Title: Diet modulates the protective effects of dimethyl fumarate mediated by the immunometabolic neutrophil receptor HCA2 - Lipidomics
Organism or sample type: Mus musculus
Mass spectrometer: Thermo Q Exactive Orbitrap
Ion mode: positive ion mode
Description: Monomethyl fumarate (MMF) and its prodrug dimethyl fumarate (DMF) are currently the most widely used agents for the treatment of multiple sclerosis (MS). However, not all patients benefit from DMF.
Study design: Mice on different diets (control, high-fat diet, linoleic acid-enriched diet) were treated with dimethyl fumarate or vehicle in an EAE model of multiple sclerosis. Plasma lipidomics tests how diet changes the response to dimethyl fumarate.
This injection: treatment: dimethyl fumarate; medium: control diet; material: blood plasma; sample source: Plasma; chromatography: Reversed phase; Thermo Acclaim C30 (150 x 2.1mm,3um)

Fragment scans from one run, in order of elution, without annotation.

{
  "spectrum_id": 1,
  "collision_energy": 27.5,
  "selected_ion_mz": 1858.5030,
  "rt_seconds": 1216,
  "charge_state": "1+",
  "mz_values": [504.4733, 605.6082, 623.4998, 645.4879, 671.5119, 722.5224, 901.7300, 927.7440, 953.7628, 977.7708, 978.7643, 979.7569, 1003.7820, 1280.4958],
  "intensity_values": [1403, 1626, 2418, 1793, 1583, 1404, 2241, 10000, 7021, 2316, 4136, 2002, 1940, 1736]
}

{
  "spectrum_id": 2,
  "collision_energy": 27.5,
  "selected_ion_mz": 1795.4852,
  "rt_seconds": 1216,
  "mz_values": [158.3520, 160.5888, 209.1151, 210.6757, 404.5005, 406.1123, 588.1124, 672.6301, 939.7339],
  "intensity_values": [2930, 2798, 4158, 4285, 4348, 4065, 4807, 5181, 10000]
}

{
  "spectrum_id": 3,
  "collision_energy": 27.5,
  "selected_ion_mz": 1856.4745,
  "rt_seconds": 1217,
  "mz_values": [145.1012, 170.4232, 180.0448, 264.9249, 265.8516, 275.5532, 315.7137, 339.2896, 498.6614, 576.5108, 580.8486, 602.5267, 951.7585, 977.7625],
  "intensity_values": [3965, 3955, 4521, 4915, 4165, 4187, 4661, 7808, 4976, 6460, 5420, 8120, 6318, 10000]
}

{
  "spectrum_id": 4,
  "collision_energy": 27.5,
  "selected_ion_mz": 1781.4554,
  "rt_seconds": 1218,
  "mz_values": [123.1172, 135.1172, 149.1328, 163.1486, 263.2376, 265.2526, 337.2757, 339.2893, 599.5051, 600.5086, 601.5201, 602.5240, 603.5276, 901.7311],
  "intensity_values": [751, 771, 707, 497, 1311, 753, 504, 511, 4670, 3049, 10000, 6851, 1141, 516]
}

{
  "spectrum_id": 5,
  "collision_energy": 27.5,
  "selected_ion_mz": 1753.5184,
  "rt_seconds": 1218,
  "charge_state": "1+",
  "mz_values": [121.1016, 123.1173, 135.1172, 149.1330, 245.2280, 263.2377, 265.2533, 337.2745, 339.2892, 573.4890, 575.5052, 576.5082, 599.5052, 601.5208],
  "intensity_values": [814, 631, 609, 486, 441, 1292, 759, 522, 479, 2324, 4792, 787, 5322, 10000]
}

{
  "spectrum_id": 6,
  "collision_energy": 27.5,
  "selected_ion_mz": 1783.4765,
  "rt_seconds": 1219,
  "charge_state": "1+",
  "mz_values": [599.5062, 600.5079, 601.5184, 602.5227, 603.5281, 623.5031, 877.7283, 901.7283, 902.7322, 903.7432, 904.7468, 927.7449, 928.7463, 953.7554],
  "intensity_values": [3394, 4146, 8525, 9492, 5278, 3035, 4351, 10000, 5039, 8325, 3757, 8984, 5117, 3130]
}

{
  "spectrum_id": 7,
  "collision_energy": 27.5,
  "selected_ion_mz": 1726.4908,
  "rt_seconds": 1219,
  "mz_values": [121.1013, 265.2530, 313.2733, 337.2751, 339.2919, 547.4744, 549.4907, 550.4913, 573.4888, 575.5051, 576.5106, 577.5189, 599.5075, 601.5217],
  "intensity_values": [1141, 831, 1059, 1042, 840, 1680, 3953, 969, 2749, 10000, 1875, 1021, 4285, 6626]
}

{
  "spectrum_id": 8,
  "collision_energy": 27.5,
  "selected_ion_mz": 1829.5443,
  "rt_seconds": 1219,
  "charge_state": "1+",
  "mz_values": [133.1015, 135.1167, 149.1325, 263.2375, 265.2531, 337.2750, 575.5017, 599.5046, 601.5205, 627.5367, 651.5363, 878.7332, 904.7521, 905.7563],
  "intensity_values": [850, 1074, 848, 1064, 966, 1146, 2319, 3833, 10000, 889, 1398, 1055, 780, 851]
}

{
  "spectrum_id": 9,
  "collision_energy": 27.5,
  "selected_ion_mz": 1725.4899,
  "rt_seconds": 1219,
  "mz_values": [199.8828, 239.0969, 248.2238, 298.4268, 474.8189, 549.4910, 573.4891, 575.5056, 583.7097, 599.5038, 697.5490, 779.6166, 1028.9995, 1188.2600],
  "intensity_values": [1710, 2261, 1830, 2258, 2339, 3479, 4001, 10000, 2299, 3525, 2493, 2888, 2544, 2971]
}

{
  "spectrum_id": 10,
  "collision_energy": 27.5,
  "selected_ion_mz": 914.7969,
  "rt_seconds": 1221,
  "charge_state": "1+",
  "mz_values": [91.9479, 91.9541, 105.0637, 237.1472, 264.2692, 332.8469, 443.4984, 457.9832, 469.4294, 606.1553],
  "intensity_values": [3630, 6592, 1720, 2168, 10000, 2020, 1926, 2036, 2240, 2120]
}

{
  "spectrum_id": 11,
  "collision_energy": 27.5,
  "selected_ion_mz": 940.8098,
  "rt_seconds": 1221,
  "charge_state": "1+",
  "mz_values": [91.9532, 95.0857, 198.9008, 229.8340, 264.2693, 267.1855, 450.7456, 553.2495],
  "intensity_values": [8423, 1661, 1696, 1729, 10000, 1766, 1941, 1868]
}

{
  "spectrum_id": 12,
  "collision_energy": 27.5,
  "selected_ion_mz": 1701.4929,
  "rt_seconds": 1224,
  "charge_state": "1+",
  "mz_values": [135.1171, 239.2384, 263.2375, 313.2746, 547.4784, 549.4890, 550.4981, 573.4898, 574.4919, 575.5050, 576.5083, 599.5054, 600.5090, 601.5221],
  "intensity_values": [682, 707, 1005, 629, 720, 2786, 691, 3618, 986, 10000, 3247, 3843, 1296, 1285]
}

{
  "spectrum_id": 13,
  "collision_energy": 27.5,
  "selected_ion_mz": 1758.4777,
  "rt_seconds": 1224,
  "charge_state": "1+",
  "mz_values": [575.5045, 597.4869, 599.5050, 600.5095, 601.5200, 602.5219, 621.4874, 622.4895, 623.5029, 624.5046, 877.7285, 878.7312, 903.7440, 904.7472],
  "intensity_values": [851, 1422, 1150, 426, 1191, 474, 2174, 692, 1947, 573, 8301, 4690, 10000, 5967]
}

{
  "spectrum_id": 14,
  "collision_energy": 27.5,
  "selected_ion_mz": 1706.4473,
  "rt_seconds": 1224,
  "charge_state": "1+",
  "mz_values": [179.7186, 198.4730, 201.3064, 313.8535, 571.8931, 575.5071, 578.5164, 595.4785, 597.4888, 621.4909, 851.7114, 860.5361, 877.7283, 1590.8452],
  "intensity_values": [246, 290, 268, 369, 460, 1219, 495, 714, 2150, 1161, 6880, 392, 10000, 464]
}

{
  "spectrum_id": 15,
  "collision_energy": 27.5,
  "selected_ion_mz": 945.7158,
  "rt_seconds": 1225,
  "mz_values": [81.0702, 91.9479, 91.9539, 159.0594, 339.1147, 449.5056, 575.5008, 597.4901, 599.5008, 621.4861, 670.5104, 707.3160, 877.7295],
  "intensity_values": [594, 663, 915, 320, 345, 313, 706, 1426, 757, 1213, 382, 383, 10000]
}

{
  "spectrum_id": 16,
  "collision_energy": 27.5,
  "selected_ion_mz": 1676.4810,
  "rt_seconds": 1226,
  "mz_values": [115.7838, 130.0392, 153.3256, 238.9253, 251.5368, 522.9878, 575.5091, 770.7903, 923.7101, 1428.0272],
  "intensity_values": [2441, 3225, 3342, 3833, 4290, 5327, 10000, 5811, 5044, 7026]
}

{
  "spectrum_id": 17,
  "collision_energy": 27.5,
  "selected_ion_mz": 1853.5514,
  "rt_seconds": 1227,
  "mz_values": [400.7068, 405.9244, 575.5160, 577.5206, 601.5202, 603.5405, 623.5125, 649.5232, 858.0988, 878.7237, 903.7535, 904.7534, 928.7474, 1106.7594],
  "intensity_values": [2120, 2161, 1893, 9321, 3523, 7993, 2581, 6113, 2932, 2629, 10000, 8652, 2854, 2325]
}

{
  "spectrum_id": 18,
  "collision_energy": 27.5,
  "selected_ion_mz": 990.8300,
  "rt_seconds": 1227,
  "mz_values": [78.9529, 91.9489, 91.9551, 104.0084, 135.0038, 187.9707, 335.2223, 389.3230, 718.1964, 782.4821],
  "intensity_values": [2390, 10000, 6187, 2798, 5376, 2671, 3022, 3345, 2852, 3066]
}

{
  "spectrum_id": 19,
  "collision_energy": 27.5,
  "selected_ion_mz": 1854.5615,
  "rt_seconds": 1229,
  "mz_values": [135.1169, 265.2538, 339.2893, 577.5174, 578.5248, 601.5192, 603.5378, 604.5398, 623.5044, 649.5216, 650.5267, 903.7491, 904.7479, 1287.9553],
  "intensity_values": [2146, 2141, 2495, 7583, 3066, 1809, 10000, 2881, 2168, 6309, 2211, 1968, 3425, 1552]
}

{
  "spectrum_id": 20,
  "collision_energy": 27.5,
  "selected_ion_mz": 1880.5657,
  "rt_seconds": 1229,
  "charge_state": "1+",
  "mz_values": [135.1166, 175.4178, 603.5400, 629.5614, 649.5214],
  "intensity_values": [5088, 4636, 10000, 6938, 9849]
}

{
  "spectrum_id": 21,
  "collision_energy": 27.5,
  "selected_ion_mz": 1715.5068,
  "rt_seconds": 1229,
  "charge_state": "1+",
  "mz_values": [121.1013, 123.1169, 243.2102, 263.2376, 561.4918, 563.5060, 573.4933, 575.5065, 577.5206, 599.5052, 601.5176, 798.9960, 978.5507, 1183.1710],
  "intensity_values": [1071, 1356, 996, 1660, 3633, 4387, 1610, 10000, 2278, 7163, 4785, 1237, 1304, 1298]
}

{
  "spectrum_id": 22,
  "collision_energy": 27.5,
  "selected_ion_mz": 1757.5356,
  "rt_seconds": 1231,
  "mz_values": [575.5064, 576.5106, 577.5207, 578.5229, 599.5056, 600.5094, 601.5154, 602.5286, 603.5329, 877.7307, 901.7326, 902.7331, 927.7451, 928.7379],
  "intensity_values": [6602, 5581, 3286, 4119, 8374, 6172, 10000, 5596, 4636, 4780, 7417, 5498, 7026, 3787]
}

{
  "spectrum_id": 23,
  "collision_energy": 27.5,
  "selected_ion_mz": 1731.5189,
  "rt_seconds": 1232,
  "mz_values": [255.0821, 263.2394, 331.4029, 341.4469, 461.8026, 573.4890, 575.5084, 576.5141, 577.5151, 597.4896, 600.5062, 601.5144, 669.8032, 877.7288],
  "intensity_values": [2323, 2482, 2554, 2455, 2612, 3220, 9170, 8193, 6772, 3293, 5430, 4824, 3433, 10000]
}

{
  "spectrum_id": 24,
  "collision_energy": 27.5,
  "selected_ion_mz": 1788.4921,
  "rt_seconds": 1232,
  "mz_values": [368.1026, 597.4929, 598.4817, 623.4980, 877.7296, 878.7349, 879.7333, 880.7507, 904.7388, 905.7442, 906.7545, 930.7599, 931.7612, 1744.1703],
  "intensity_values": [1655, 2529, 1755, 3274, 2360, 4109, 4761, 2107, 7983, 9175, 4329, 10000, 8604, 2319]
}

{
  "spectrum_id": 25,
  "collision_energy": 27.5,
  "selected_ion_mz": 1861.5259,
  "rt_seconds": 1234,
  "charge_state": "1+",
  "mz_values": [603.5416, 625.5217, 647.5104, 669.4891, 671.5058, 903.7499, 928.7469, 929.7621, 930.7585, 953.7626, 954.7629, 955.7821, 979.7813, 980.7838],
  "intensity_values": [1353, 2268, 1289, 1113, 1610, 1368, 1037, 7266, 3281, 10000, 5332, 2115, 2451, 1151]
}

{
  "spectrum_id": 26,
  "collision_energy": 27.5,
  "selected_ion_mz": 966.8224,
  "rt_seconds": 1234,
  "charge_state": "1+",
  "mz_values": [91.9476, 91.9537, 111.1506, 118.9951, 172.1978, 221.7885, 301.3408, 311.0379, 324.3928, 764.4206],
  "intensity_values": [2756, 10000, 1305, 1267, 1525, 1448, 1472, 1929, 1512, 1625]
}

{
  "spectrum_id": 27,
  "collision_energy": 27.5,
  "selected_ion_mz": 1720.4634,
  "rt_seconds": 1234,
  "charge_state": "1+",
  "mz_values": [597.4906, 621.4883, 647.5004, 839.7149, 840.7244, 851.7258, 865.7372, 866.7353, 877.7285, 878.7361, 903.7477, 904.7543, 1480.3660, 1513.8717],
  "intensity_values": [1743, 2651, 2494, 3459, 1746, 1781, 7280, 3337, 8193, 6323, 10000, 6328, 1912, 1666]
}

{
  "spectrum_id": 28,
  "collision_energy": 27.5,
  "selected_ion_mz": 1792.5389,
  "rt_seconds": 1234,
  "mz_values": [123.1694, 152.7305, 228.8376, 404.4482, 454.8292, 545.0047, 561.9916, 589.5309, 678.1397],
  "intensity_values": [5200, 6714, 6709, 7300, 8906, 9624, 10000, 9800, 9922]
}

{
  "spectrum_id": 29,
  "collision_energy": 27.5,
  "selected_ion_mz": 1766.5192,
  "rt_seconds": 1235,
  "mz_values": [121.8890, 154.3050, 195.0693, 325.3486, 577.5222, 669.5148, 1182.4872],
  "intensity_values": [4392, 4751, 5825, 7285, 10000, 8223, 9604]
}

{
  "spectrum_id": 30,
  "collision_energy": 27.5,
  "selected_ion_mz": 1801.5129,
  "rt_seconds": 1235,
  "mz_values": [150.6842, 184.1190, 185.5978, 360.3568, 474.7747, 625.5159, 753.3345, 777.6237, 891.7365, 892.7487, 893.7559, 929.7609, 930.7661, 931.7704],
  "intensity_values": [1095, 1288, 1267, 1467, 1726, 2191, 1970, 1792, 2144, 7114, 2771, 4353, 10000, 9849]
}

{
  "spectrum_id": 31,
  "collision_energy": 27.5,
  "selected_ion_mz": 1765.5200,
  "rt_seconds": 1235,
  "mz_values": [136.1620, 145.9257, 264.2700, 448.6243],
  "intensity_values": [5181, 4731, 7754, 10000]
}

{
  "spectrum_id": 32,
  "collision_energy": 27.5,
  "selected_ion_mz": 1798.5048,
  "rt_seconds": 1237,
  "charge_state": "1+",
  "mz_values": [172.3177, 184.0340, 309.6000, 353.3157, 406.8520, 532.1793, 625.5229, 647.5078, 726.0761, 891.7345, 903.7548, 917.7651, 929.7650],
  "intensity_values": [551, 594, 706, 945, 804, 931, 927, 1392, 958, 5117, 2371, 1394, 10000]
}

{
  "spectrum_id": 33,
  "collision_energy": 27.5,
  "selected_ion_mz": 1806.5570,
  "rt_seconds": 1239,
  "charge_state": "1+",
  "mz_values": [131.0858, 203.1803, 265.2531, 269.2276, 287.2381, 313.2751, 339.2894, 575.5059, 577.5211, 578.5251, 603.5355, 604.5419, 625.5219, 651.5391],
  "intensity_values": [1710, 3669, 2512, 2502, 2222, 2343, 5454, 2520, 9575, 2842, 10000, 3069, 5435, 1705]
}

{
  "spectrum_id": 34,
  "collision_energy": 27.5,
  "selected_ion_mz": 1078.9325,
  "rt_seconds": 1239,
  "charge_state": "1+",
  "mz_values": [86.0967, 91.9520, 125.0000, 184.0739, 185.0777],
  "intensity_values": [795, 429, 397, 10000, 710]
}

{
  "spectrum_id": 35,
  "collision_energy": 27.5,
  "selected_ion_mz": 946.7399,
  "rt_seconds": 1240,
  "mz_values": [81.0704, 91.9536, 95.0862, 101.1072, 102.1214, 107.0859, 119.0858, 135.0037, 230.0480, 264.2687, 878.7252],
  "intensity_values": [6421, 10000, 4866, 3203, 2932, 3450, 3308, 3591, 2900, 4548, 4167]
}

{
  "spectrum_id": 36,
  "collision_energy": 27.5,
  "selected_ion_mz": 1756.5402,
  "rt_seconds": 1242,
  "mz_values": [135.1171, 203.1797, 265.2532, 269.2271, 313.2755, 339.2903, 575.5051, 576.5087, 577.5204, 578.5248, 599.5081, 601.5214, 602.5236, 603.5347],
  "intensity_values": [1533, 1823, 2115, 1466, 1754, 2439, 6934, 2264, 10000, 3462, 1543, 9629, 1902, 3936]
}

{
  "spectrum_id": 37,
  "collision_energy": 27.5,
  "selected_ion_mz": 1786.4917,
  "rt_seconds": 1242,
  "mz_values": [135.1172, 263.2375, 265.2533, 266.2566, 339.2900, 601.5208, 602.5244, 603.5323, 604.5392, 605.5421, 879.7436, 903.7450, 905.7566, 929.7595],
  "intensity_values": [912, 797, 1609, 668, 634, 8418, 10000, 7935, 5298, 1827, 1180, 1181, 814, 2961]
}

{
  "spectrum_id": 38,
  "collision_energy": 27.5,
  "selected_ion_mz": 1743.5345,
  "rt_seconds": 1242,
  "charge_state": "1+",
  "mz_values": [358.6286, 575.5046, 577.5228, 589.5237, 601.5222, 603.5363, 750.1360, 834.7528, 929.7617, 930.7681, 931.7732, 1180.6760, 1465.4612, 1471.4780],
  "intensity_values": [2411, 5293, 5020, 5498, 9814, 4722, 2834, 4077, 7739, 10000, 6470, 3340, 2986, 3342]
}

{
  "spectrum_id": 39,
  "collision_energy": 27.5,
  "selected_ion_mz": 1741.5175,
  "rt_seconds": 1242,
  "mz_values": [598.4915, 599.4980, 602.5254, 603.5264, 625.5192, 626.5202, 879.7474, 880.7485, 881.7524, 882.7567, 883.7566, 907.7666, 908.7780, 929.7601],
  "intensity_values": [1459, 1343, 1066, 1340, 909, 1299, 2186, 6372, 10000, 6904, 2120, 1157, 1149, 7476]
}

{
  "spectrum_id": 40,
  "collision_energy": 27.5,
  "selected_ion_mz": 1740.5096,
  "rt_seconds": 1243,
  "mz_values": [598.4904, 599.4965, 600.5046, 601.5151, 602.5245, 623.5048, 624.5032, 625.5115, 879.7449, 880.7480, 881.7510, 882.7539, 906.7619, 907.7757],
  "intensity_values": [1267, 1095, 959, 1197, 870, 845, 1268, 870, 3477, 9253, 10000, 5283, 978, 926]
}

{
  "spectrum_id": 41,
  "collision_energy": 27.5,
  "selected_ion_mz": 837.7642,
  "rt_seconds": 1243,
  "mz_values": [60.0893, 89.9240, 91.9478, 91.9540, 95.0856, 247.0079, 307.3526, 471.2574, 491.6625, 552.0179, 626.9274, 746.3657, 837.7569],
  "intensity_values": [2732, 2822, 5200, 9321, 3835, 2949, 3115, 3489, 3337, 3062, 3245, 4036, 10000]
}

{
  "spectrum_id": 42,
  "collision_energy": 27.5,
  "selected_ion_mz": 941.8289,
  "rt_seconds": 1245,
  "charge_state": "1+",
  "mz_values": [65.8694, 74.7391, 91.9536, 114.4158, 116.6670, 241.4002, 412.8635],
  "intensity_values": [2920, 3037, 10000, 3035, 3135, 3284, 3169]
}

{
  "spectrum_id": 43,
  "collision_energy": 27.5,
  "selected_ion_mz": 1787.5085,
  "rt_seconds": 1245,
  "mz_values": [265.2531, 577.5204, 578.5259, 599.5089, 601.5190, 602.5241, 603.5322, 604.5363, 605.5409, 629.5571, 630.5565, 879.7416, 929.7601, 930.7616],
  "intensity_values": [2081, 1779, 1599, 1368, 5854, 9380, 7871, 5605, 2244, 1318, 1412, 3296, 10000, 5977]
}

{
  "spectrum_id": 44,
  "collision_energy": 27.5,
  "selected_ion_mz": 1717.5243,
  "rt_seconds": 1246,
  "mz_values": [265.2554, 312.9031, 345.0409, 524.6287, 601.5240, 602.5311, 603.5344, 623.5066, 677.8552, 834.7567, 905.7594, 906.7632, 1229.2581, 1662.2031],
  "intensity_values": [393, 354, 405, 469, 1328, 522, 635, 1707, 504, 2133, 10000, 435, 571, 628]
}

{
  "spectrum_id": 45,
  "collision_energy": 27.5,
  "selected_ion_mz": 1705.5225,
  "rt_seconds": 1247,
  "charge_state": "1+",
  "mz_values": [121.1014, 123.1171, 135.1172, 137.1329, 239.2375, 263.2375, 265.2534, 313.2740, 549.4899, 551.5049, 575.5051, 577.5204, 601.5206, 603.5350],
  "intensity_values": [375, 482, 312, 278, 712, 640, 512, 408, 496, 2910, 10000, 4507, 4138, 288]
}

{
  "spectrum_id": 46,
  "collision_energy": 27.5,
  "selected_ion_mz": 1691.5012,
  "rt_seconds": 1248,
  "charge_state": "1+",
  "mz_values": [324.1639, 332.3179, 570.5514, 575.5029, 577.5192, 592.5259, 597.4893, 601.5251, 623.5071, 833.7537, 834.7559, 879.7431, 880.7550, 1125.3206],
  "intensity_values": [282, 289, 364, 595, 844, 582, 822, 911, 1176, 394, 3145, 10000, 460, 348]
}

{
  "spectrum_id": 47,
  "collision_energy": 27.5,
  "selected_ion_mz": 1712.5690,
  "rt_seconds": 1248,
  "mz_values": [575.5040, 576.5069, 597.4869, 598.4895, 599.4998, 601.5217, 603.5344, 623.5021, 853.7278, 854.7318, 855.7335, 879.7438, 880.7481, 881.7507],
  "intensity_values": [1412, 1033, 2102, 1945, 1470, 2786, 1538, 1051, 5078, 7871, 2764, 6621, 10000, 3813]
}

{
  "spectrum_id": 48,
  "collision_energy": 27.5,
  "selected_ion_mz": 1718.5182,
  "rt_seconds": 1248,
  "mz_values": [220.6735, 220.6985, 343.3504, 527.1506, 575.5062, 601.5197, 623.5043, 625.5208, 767.0731, 834.7576, 835.7628, 905.7636, 906.7592, 1716.5250],
  "intensity_values": [685, 734, 795, 1019, 1092, 1135, 1948, 1309, 1217, 3574, 1682, 10000, 7842, 1084]
}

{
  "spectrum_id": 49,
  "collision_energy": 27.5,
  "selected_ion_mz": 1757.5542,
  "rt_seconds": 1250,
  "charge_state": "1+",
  "mz_values": [121.1015, 123.1172, 135.1172, 263.2377, 265.2531, 575.5051, 576.5087, 577.5207, 578.5242, 599.5048, 601.5205, 602.5242, 603.5363, 604.5396],
  "intensity_values": [975, 841, 853, 1271, 1364, 5312, 1400, 4634, 1476, 1659, 10000, 3875, 6699, 2192]
}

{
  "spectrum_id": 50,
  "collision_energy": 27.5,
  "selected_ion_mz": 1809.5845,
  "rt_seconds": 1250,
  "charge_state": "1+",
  "mz_values": [135.1167, 263.2378, 265.2531, 339.2914, 575.5045, 577.5198, 578.5265, 599.5062, 601.5215, 602.5265, 603.5363, 604.5453, 627.5359, 629.5504],
  "intensity_values": [1362, 1317, 1735, 1438, 2142, 3796, 1487, 4431, 9521, 911, 10000, 1611, 4033, 5156]
}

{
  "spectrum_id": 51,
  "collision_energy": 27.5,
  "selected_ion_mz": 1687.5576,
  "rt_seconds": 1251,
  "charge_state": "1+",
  "mz_values": [263.2378, 523.4753, 524.4773, 570.5483, 571.5555, 575.5049, 576.5118, 577.5214, 578.5283, 601.5233, 602.5261, 853.7307, 854.7355, 855.7392],
  "intensity_values": [1667, 3623, 1639, 10000, 4043, 8184, 2974, 6748, 3252, 7690, 3350, 2241, 3638, 2969]
}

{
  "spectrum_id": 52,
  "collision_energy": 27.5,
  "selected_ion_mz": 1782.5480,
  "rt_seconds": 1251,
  "mz_values": [135.1167, 265.2530, 339.2918, 575.5039, 576.5074, 577.5216, 578.5283, 599.5070, 601.5221, 602.5245, 603.5367, 605.5526, 625.5233, 651.5410],
  "intensity_values": [1403, 1901, 1208, 4954, 1365, 10000, 2798, 2380, 5288, 1483, 5142, 1576, 1569, 1294]
}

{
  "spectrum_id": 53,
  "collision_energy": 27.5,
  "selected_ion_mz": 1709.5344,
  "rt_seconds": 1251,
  "mz_values": [239.2373, 551.5036, 552.5104, 553.5160, 575.5046, 576.5082, 577.5134, 578.5198, 579.5272, 601.5222, 602.5230, 603.5272, 853.7252, 879.7419],
  "intensity_values": [1278, 2576, 2761, 2124, 6021, 10000, 8218, 4941, 2338, 1960, 3079, 3081, 3145, 3105]
}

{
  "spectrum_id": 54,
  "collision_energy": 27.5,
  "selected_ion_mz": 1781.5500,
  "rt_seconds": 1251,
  "mz_values": [147.1166, 149.1322, 265.2543, 272.1001, 291.8830, 300.3362, 337.3133, 383.8218, 575.5114, 577.5186, 601.5214, 603.5378, 625.5214, 1709.5095],
  "intensity_values": [988, 1144, 1493, 1088, 1052, 1036, 974, 1022, 3481, 10000, 2571, 4092, 1490, 1776]
}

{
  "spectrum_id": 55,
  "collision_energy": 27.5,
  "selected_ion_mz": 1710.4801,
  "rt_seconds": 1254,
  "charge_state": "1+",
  "mz_values": [551.5060, 573.4922, 575.5032, 576.5129, 577.5205, 597.4870, 598.4949, 599.5043, 600.5067, 623.5053, 853.7280, 854.7327, 879.7437, 880.7466],
  "intensity_values": [461, 802, 1224, 478, 654, 2610, 720, 953, 378, 1320, 7612, 4102, 10000, 5288]
}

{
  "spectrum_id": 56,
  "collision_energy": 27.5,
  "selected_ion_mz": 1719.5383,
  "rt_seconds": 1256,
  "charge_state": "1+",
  "mz_values": [263.2381, 551.5079, 563.5109, 565.5196, 575.5051, 576.5117, 577.5237, 578.5250, 589.5267, 601.5193, 602.5269, 603.5413, 604.5386, 948.9931],
  "intensity_values": [1768, 1406, 4333, 1473, 10000, 4573, 8086, 2023, 3440, 5718, 2296, 3994, 1423, 1437]
}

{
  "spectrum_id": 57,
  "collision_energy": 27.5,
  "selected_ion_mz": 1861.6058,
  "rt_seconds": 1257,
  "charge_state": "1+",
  "mz_values": [133.1015, 227.7512, 278.2743, 339.2896, 410.7030, 458.7193, 603.5362, 607.8984, 653.5569],
  "intensity_values": [3252, 4368, 4614, 10000, 5356, 4807, 7002, 5093, 5679]
}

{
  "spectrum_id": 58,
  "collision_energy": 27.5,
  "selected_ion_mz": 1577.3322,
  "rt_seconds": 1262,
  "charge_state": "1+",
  "mz_values": [109.1012, 135.1173, 265.2526, 266.2580, 577.5189, 578.5244, 579.5283, 580.5278, 603.5344, 604.5417, 605.5408, 606.5485, 879.7593, 881.7593],
  "intensity_values": [737, 879, 1567, 1047, 5210, 10000, 8423, 3005, 2944, 5220, 5361, 1956, 789, 2341]
}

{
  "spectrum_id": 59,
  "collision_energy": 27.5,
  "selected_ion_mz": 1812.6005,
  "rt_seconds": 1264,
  "mz_values": [135.1166, 203.1799, 265.2523, 339.2914, 575.5062, 577.5215, 578.5197, 601.5208, 603.5368, 604.5375, 605.5540, 629.5519, 631.5718, 1303.6976],
  "intensity_values": [1465, 2059, 2100, 2905, 1311, 5156, 2311, 1443, 10000, 3276, 5220, 2361, 3218, 1459]
}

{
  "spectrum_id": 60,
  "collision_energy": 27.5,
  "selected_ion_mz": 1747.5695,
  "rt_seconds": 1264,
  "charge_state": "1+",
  "mz_values": [177.1760, 252.3371, 293.8433, 464.8755, 522.7046, 575.5041, 577.5219, 589.5250, 591.5380, 601.5262, 603.5380, 605.1766, 673.7420, 723.1273],
  "intensity_values": [1929, 1958, 2063, 2023, 2317, 3721, 10000, 4055, 3044, 4214, 6567, 2335, 2603, 2581]
}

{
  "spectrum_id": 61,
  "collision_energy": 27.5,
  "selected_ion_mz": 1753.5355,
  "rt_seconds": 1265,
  "mz_values": [129.8751, 148.0506, 152.4293, 162.0789, 308.4555, 646.3074, 881.7639, 893.7580, 894.7693, 988.4303, 998.8333],
  "intensity_values": [2384, 2693, 2671, 2859, 4082, 4126, 8364, 8262, 10000, 5288, 4722]
}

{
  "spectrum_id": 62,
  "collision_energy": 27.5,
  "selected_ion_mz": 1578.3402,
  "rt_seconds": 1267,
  "mz_values": [265.2534, 577.5208, 599.5012, 603.5385, 625.5143, 719.5770, 881.7593],
  "intensity_values": [210, 841, 1279, 503, 902, 397, 10000]
}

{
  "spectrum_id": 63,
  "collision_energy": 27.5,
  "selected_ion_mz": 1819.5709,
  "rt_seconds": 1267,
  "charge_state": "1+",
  "mz_values": [601.5207, 603.5394, 623.5050, 625.5215, 629.5554, 651.5345, 881.7639, 907.7723, 908.7748, 932.7813, 933.7905, 934.7927, 959.8072, 960.8113],
  "intensity_values": [741, 923, 1272, 1317, 712, 1958, 1241, 7231, 3887, 760, 10000, 5449, 3628, 1489]
}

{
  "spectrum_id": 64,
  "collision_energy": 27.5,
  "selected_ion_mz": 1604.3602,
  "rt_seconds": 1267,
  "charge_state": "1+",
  "mz_values": [314.3817, 351.2350, 385.4912, 487.5113, 603.5397, 605.5507, 610.1076, 623.5035, 625.5199, 627.5368, 846.3912, 907.7751],
  "intensity_values": [247, 226, 205, 231, 908, 415, 310, 318, 1295, 420, 280, 10000]
}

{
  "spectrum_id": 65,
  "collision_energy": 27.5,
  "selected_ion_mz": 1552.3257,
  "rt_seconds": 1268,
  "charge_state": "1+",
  "mz_values": [128.9146, 151.7893, 190.4137, 202.1440, 225.5614, 297.6933, 348.6846, 376.6903, 420.7261, 551.5095, 577.5223, 599.5048, 604.5414, 855.7437],
  "intensity_values": [334, 455, 353, 417, 431, 432, 548, 522, 504, 829, 1138, 1572, 739, 10000]
}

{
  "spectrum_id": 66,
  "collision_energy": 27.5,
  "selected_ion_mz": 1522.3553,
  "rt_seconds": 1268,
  "mz_values": [118.7567, 144.8984, 208.3596, 239.2378, 279.9773, 456.5137, 458.4577, 551.5057, 552.5095, 847.6657],
  "intensity_values": [616, 721, 729, 846, 874, 886, 811, 10000, 4006, 927]
}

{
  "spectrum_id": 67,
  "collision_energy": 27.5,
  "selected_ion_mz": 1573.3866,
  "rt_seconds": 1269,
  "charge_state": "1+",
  "mz_values": [109.1010, 121.1009, 239.2374, 247.2434, 265.2531, 575.5062, 577.5200, 578.5233, 579.5392, 580.5413, 603.5375, 604.5402, 713.7579, 904.7663],
  "intensity_values": [747, 560, 444, 429, 1161, 776, 10000, 4954, 724, 573, 6079, 3303, 435, 463]
}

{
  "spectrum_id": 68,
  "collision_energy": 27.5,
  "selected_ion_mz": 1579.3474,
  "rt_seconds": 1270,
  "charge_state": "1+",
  "mz_values": [112.6007, 129.2367, 130.3069, 165.2216, 169.2923, 178.1041, 313.9825, 599.5028, 603.5334, 604.5470, 625.5178, 853.2191, 881.7581, 882.7623],
  "intensity_values": [301, 313, 289, 289, 327, 323, 434, 1742, 669, 601, 889, 619, 9053, 10000]
}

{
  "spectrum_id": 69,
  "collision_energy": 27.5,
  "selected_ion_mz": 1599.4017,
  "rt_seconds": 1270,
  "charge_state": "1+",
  "mz_values": [173.0727, 176.6124, 179.3735, 529.4253, 578.3664, 601.5173, 603.5388, 605.5551, 838.7112, 1106.4611],
  "intensity_values": [975, 1078, 1218, 1427, 1646, 2866, 10000, 3264, 1915, 1953]
}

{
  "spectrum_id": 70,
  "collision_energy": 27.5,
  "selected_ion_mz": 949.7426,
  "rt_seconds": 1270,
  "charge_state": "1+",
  "mz_values": [81.0699, 83.0859, 91.9533, 95.0858, 97.9730, 109.1020, 322.0559, 352.8522, 356.7944, 577.5203, 599.4987, 603.5423, 625.5129, 881.7590],
  "intensity_values": [316, 300, 660, 501, 543, 423, 307, 286, 284, 887, 1170, 637, 1027, 10000]
}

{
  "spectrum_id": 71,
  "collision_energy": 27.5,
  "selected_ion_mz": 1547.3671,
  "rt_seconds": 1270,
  "mz_values": [112.7355, 169.4674, 195.7485, 511.8697, 577.5200],
  "intensity_values": [1176, 1212, 1443, 1932, 10000]
}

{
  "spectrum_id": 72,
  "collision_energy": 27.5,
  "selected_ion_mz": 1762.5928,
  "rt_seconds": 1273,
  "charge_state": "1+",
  "mz_values": [164.5695, 239.3789, 305.4748, 448.9929, 507.2442, 577.5246, 603.5385, 604.5453, 605.5555, 663.2946, 672.7684, 846.6921, 1241.4043, 1369.6296],
  "intensity_values": [1896, 2006, 2039, 2527, 2448, 3789, 10000, 2717, 3313, 2429, 2754, 2600, 2974, 2966]
}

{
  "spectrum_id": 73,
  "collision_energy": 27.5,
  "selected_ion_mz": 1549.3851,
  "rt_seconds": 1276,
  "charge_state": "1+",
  "mz_values": [265.2538, 460.7060, 517.0767, 575.5038, 577.5200, 578.5284, 579.5368, 603.5352, 604.5430, 711.1914, 726.5531, 764.3160, 1291.1931, 1310.7429],
  "intensity_values": [1693, 1406, 1592, 1864, 10000, 3997, 2211, 5620, 3218, 1992, 1519, 1641, 1732, 1743]
}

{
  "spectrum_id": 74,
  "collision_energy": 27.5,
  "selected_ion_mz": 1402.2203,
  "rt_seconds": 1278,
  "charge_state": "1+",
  "mz_values": [161.1321, 342.7495, 368.6602, 383.3669, 384.3718, 510.3504],
  "intensity_values": [2244, 1941, 2047, 10000, 4089, 2512]
}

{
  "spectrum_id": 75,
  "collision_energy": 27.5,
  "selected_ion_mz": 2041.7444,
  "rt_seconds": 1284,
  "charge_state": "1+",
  "mz_values": [221.0406, 324.8270, 327.2301, 328.2349, 369.3518, 370.3563, 547.6063, 695.5767, 696.5793, 720.8467, 781.4611, 1388.6309, 1397.1185, 1592.4264],
  "intensity_values": [253, 262, 4680, 370, 478, 580, 270, 10000, 1936, 285, 290, 308, 326, 374]
}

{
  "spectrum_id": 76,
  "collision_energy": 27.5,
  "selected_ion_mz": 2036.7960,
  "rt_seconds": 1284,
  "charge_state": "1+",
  "mz_values": [147.1167, 161.1330, 175.1472, 248.4908, 274.4354, 276.9492, 330.0214, 362.1990, 369.3528, 370.3584, 732.2368],
  "intensity_values": [1147, 1465, 467, 491, 555, 669, 582, 609, 10000, 3154, 760]
}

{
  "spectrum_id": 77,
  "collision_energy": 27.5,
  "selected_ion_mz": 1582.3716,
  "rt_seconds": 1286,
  "mz_values": [209.5495, 214.7717, 279.2088, 324.3043, 411.4139, 625.5206, 909.7950, 921.2495, 1005.8823, 1304.4276],
  "intensity_values": [1595, 1536, 1957, 1658, 2157, 2225, 10000, 2617, 2495, 2593]
}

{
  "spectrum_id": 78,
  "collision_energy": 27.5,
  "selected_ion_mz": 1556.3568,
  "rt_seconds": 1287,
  "mz_values": [116.5421, 120.1012, 164.8656, 170.1767, 186.0972, 241.7289, 454.3344, 641.9913, 883.7808],
  "intensity_values": [1671, 1608, 1648, 2189, 1962, 1998, 2290, 3726, 10000]
}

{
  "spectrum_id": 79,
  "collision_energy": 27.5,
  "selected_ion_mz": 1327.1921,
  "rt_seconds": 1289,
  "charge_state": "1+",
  "mz_values": [91.9491, 91.9553, 102.0363, 147.1172, 161.1320, 352.2401, 369.3533, 383.3677, 560.3167, 562.8794, 637.4712],
  "intensity_values": [8105, 2498, 1549, 3345, 1799, 1678, 3296, 10000, 1641, 1699, 1794]
}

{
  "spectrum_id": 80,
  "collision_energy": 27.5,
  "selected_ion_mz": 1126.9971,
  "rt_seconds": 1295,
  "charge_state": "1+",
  "mz_values": [81.0704, 90.0329, 91.9522, 95.0860, 109.1019, 295.1263, 377.1501, 412.3503, 573.4909, 747.7759, 766.9969, 779.8040],
  "intensity_values": [7256, 5439, 7471, 10000, 6089, 5142, 5010, 5986, 8149, 7065, 6616, 6772]
}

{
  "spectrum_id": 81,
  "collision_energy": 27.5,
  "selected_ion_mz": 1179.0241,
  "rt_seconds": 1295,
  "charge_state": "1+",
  "mz_values": [91.8618, 91.9493, 91.9545, 95.0858, 109.1009, 154.0687, 291.8375, 313.2794, 540.5735, 581.2324, 601.5104, 633.1454, 1042.2189],
  "intensity_values": [3879, 7544, 4299, 10000, 5737, 3567, 4907, 4426, 4199, 5903, 4397, 4568, 4841]
}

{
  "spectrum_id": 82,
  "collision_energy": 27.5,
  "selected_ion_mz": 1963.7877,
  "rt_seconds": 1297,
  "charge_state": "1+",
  "mz_values": [135.1172, 147.1173, 149.1329, 161.1330, 175.1487, 189.1644, 203.1799, 215.1801, 233.2269, 243.2114, 257.2271, 259.2428, 369.3528, 370.3559],
  "intensity_values": [645, 970, 457, 984, 488, 359, 366, 424, 377, 651, 391, 406, 10000, 1212]
}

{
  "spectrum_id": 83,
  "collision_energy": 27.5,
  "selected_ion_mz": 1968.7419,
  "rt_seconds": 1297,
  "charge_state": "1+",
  "mz_values": [303.2302, 304.2336, 369.3524, 370.3560, 671.5760, 672.5788],
  "intensity_values": [3452, 271, 615, 521, 10000, 2542]
}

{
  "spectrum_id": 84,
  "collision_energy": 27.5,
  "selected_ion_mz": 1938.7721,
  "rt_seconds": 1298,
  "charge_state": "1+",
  "mz_values": [135.1168, 147.1172, 149.1329, 161.1329, 175.1487, 189.1649, 215.1809, 233.2270, 243.2118, 257.2267, 259.2430, 287.2740, 369.3526, 370.3564],
  "intensity_values": [640, 897, 360, 1049, 435, 370, 356, 427, 434, 438, 468, 295, 10000, 1298]
}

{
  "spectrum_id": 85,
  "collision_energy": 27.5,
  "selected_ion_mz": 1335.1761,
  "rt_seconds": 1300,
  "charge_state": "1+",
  "mz_values": [147.1178, 303.2302, 304.2338, 329.2474, 369.3517, 370.3567, 383.3669, 671.4640, 671.5762, 672.5787, 685.4776, 685.5908, 686.5952, 697.5883],
  "intensity_values": [383, 10000, 2083, 451, 720, 386, 449, 328, 6528, 6074, 339, 6001, 5718, 293]
}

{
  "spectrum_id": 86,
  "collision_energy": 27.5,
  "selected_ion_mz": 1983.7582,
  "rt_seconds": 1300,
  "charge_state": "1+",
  "mz_values": [147.1169, 161.1328, 247.2434, 303.2304, 304.2344, 369.3526, 370.3581, 383.3693, 384.3716, 671.5763, 672.5809, 685.5912, 686.5954, 697.5970],
  "intensity_values": [307, 256, 237, 4216, 379, 828, 335, 762, 423, 10000, 2588, 4719, 1190, 584]
}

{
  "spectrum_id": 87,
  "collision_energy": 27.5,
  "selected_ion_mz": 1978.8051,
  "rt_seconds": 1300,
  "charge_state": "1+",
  "mz_values": [147.1173, 149.1329, 161.1332, 175.1489, 189.1649, 203.1803, 215.1808, 243.2110, 257.2278, 259.2436, 369.3525, 370.3558, 383.3680, 384.3712],
  "intensity_values": [1548, 583, 1442, 772, 450, 539, 497, 679, 577, 414, 10000, 1345, 4602, 696]
}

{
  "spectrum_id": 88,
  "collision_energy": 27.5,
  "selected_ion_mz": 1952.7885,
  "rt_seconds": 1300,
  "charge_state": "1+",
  "mz_values": [135.1174, 147.1167, 149.1326, 161.1331, 175.1486, 189.1637, 203.1795, 215.1796, 243.2114, 259.2440, 273.2581, 369.3524, 370.3565, 383.3686],
  "intensity_values": [832, 781, 293, 1029, 441, 356, 382, 396, 434, 282, 309, 10000, 1090, 798]
}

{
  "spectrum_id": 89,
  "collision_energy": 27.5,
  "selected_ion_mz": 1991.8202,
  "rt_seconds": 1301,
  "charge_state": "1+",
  "mz_values": [147.1170, 149.1322, 161.1328, 175.1488, 189.1647, 215.1801, 243.2120, 287.2751, 369.3521, 370.3559, 383.3685, 383.4152, 384.3720, 397.3845],
  "intensity_values": [1674, 829, 1980, 959, 704, 607, 1086, 582, 10000, 1840, 7085, 570, 661, 1890]
}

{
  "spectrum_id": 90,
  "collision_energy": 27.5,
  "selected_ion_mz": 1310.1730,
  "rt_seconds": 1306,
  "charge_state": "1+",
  "mz_values": [91.9513, 303.2312, 369.3499, 599.9742, 672.5724, 673.5883, 699.6055],
  "intensity_values": [3113, 5928, 1276, 1086, 2421, 4036, 10000]
}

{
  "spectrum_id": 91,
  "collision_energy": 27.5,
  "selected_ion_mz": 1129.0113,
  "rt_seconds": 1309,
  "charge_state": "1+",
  "mz_values": [81.0704, 83.0860, 91.9484, 91.9534, 95.0857, 103.1408, 109.1017, 143.9789, 239.2384, 285.2484, 575.5032, 709.1071, 779.7686, 831.7388],
  "intensity_values": [6587, 4045, 2988, 5786, 5776, 2861, 3706, 2834, 3093, 2939, 10000, 3408, 3130, 4680]
}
